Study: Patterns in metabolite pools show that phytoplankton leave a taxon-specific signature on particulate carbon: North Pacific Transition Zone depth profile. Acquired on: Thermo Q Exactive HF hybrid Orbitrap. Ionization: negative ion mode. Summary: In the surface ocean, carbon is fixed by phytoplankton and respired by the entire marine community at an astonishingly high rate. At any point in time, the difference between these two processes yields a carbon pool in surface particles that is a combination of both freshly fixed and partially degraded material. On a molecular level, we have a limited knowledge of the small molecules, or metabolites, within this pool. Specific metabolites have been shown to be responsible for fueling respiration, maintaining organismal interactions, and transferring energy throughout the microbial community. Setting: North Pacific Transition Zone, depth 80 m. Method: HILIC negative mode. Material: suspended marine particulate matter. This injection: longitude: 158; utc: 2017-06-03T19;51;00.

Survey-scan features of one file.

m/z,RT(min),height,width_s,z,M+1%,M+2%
92.024,2.33,2.8e5,11,-,-,-
124.051,2.33,2.3e5,11,-,-,-
82.029,2.33,2.0e5,5,-,-,-
134.035,2.33,1.7e5,7,-,-,-
110.035,2.33,1.6e5,14,-,-,-
226.054,2.33,1.5e5,27,-,-,-
159.066,2.33,1.3e5,15,-,-,-
114.019,2.33,9.4e4,6,-,-,-
157.050,2.35,2.0e5,45,-,-,-
134.894,2.35,1.6e5,15,-,-,-
107.049,2.35,1.4e5,19,-,-,-
79.956,2.35,1.2e5,24,-,-,-
268.072,2.36,2.4e5,9,-,-,-
90.970,2.36,1.5e5,9,-,-,-
173.045,2.36,1.0e5,17,-,-,-
119.034,2.39,1.2e5,6,-,-,-
82.960,2.41,1.2e5,7,-,-,-
325.185,2.42,1.1e5,23,-,-,-
128.035,2.44,8.1e4,6,-,-,-
170.996,2.45,3.5e5,190,-,-,-
60.979,2.45,1.9e5,16,-,-,-
158.008,2.45,1.5e5,23,-,-,-
167.053,2.47,1.2e5,8,-,-,-
60.967,2.50,3.2e5,8,-,-,-
95.979,2.50,1.7e5,63,-,-,-
158.911,2.50,9.7e4,6,-,-,-
112.985,2.51,1.1e5,16,-,-,-
82.029,2.53,3.2e5,4,-,-,-
91.029,2.53,3.2e5,5,-,-,-
123.055,2.53,1.8e5,28,-,-,-
81.045,2.53,1.4e5,4,-,-,-
110.035,2.53,1.4e5,10,-,-,-
160.911,2.53,1.1e5,8,-,-,-
214.081,2.53,9.2e4,10,-,-,-
72.992,2.58,1.4e5,10,-,-,-
91.039,2.58,9.9e4,12,-,-,-
127.896,2.59,1.2e5,6,-,-,-
213.073,2.61,1.3e5,53,-,-,-
96.976,2.61,8.6e4,6,-,-,-
137.940,2.62,1.6e5,31,-,-,-
209.045,2.65,8.8e4,8,-,-,-
158.911,2.67,1.1e5,25,-,-,-
421.169,2.68,1.3e5,9,-,-,-
355.099,2.68,1.0e5,6,-,-,-
60.974,2.70,2.5e5,29,-,-,-
132.867,2.70,1.3e5,18,-,-,-
118.903,2.70,9.7e4,17,-,-,-
110.024,2.70,8.4e4,12,-,-,-
91.029,2.71,3.8e5,6,-,-,-
120.056,2.71,2.4e5,9,-,-,-
145.051,2.71,2.3e5,5,-,-,-
92.024,2.71,2.1e5,7,-,-,-
82.029,2.71,1.7e5,9,-,-,-
136.051,2.71,1.0e5,8,-,-,-
428.838,2.73,1.6e5,16,-,-,-
143.071,2.74,1.2e5,16,-,-,-
61.027,2.76,2.8e5,22,-,-,-
95.024,2.76,1.1e5,10,-,-,-
111.019,2.76,9.5e4,6,-,-,-
117.928,2.76,8.2e4,15,-,-,-
79.956,2.77,1.3e5,36,-,-,-
112.985,2.80,7.8e4,4,-,-,-
138.019,2.82,1.0e5,15,-,-,-
227.554,2.85,1.9e5,15,-,-,-
226.054,2.88,1.4e5,29,-,-,-
151.039,2.88,8.8e4,8,-,-,-
60.974,2.89,1.9e5,45,-,-,-
246.058,2.89,1.6e5,95,-,-,-
132.867,2.89,1.4e5,43,-,-,-
134.894,2.89,8.9e4,5,-,-,-
377.143,2.91,3.1e5,150,-,-,-
91.039,2.91,1.2e5,10,-,-,-
102.055,2.91,1.1e5,26,-,-,-
116.906,2.91,8.7e4,5,-,-,-
143.071,2.92,1.2e5,13,-,-,-
209.046,2.96,1.7e5,22,-,-,-
61.036,2.97,3.4e5,23,-,-,-
250.037,2.99,1.3e5,9,-,-,-
96.976,3.00,1.0e5,13,-,-,-
132.056,3.03,2.7e5,22,-,-,-
154.087,3.03,2.4e5,13,-,-,-
281.249,3.03,1.3e5,36,-,-,-
140.010,3.05,1.3e5,17,-,-,-
311.170,3.05,1.3e5,7,-,-,-
80.011,3.05,1.1e5,6,-,-,-
123.055,3.08,1.8e5,70,-,-,-
157.015,3.09,2.2e5,44,-,-,-
173.045,3.09,1.3e5,6,-,-,-
150.067,3.09,1.3e5,9,-,-,-
61.004,3.12,2.1e5,24,-,-,-
92.024,3.12,1.9e5,11,-,-,-
107.035,3.14,3.4e5,12,-,-,-
239.140,3.14,2.9e5,85,-,-,-
72.992,3.14,1.4e5,26,-,-,-
101.023,3.15,1.4e5,15,-,-,-
61.028,3.17,2.5e5,4,-,-,-
325.185,3.17,1.1e5,22,-,-,-
86.024,3.18,2.9e5,28,-,-,-
82.029,3.18,2.1e5,13,-,-,-
145.051,3.18,2.0e5,15,-,-,-
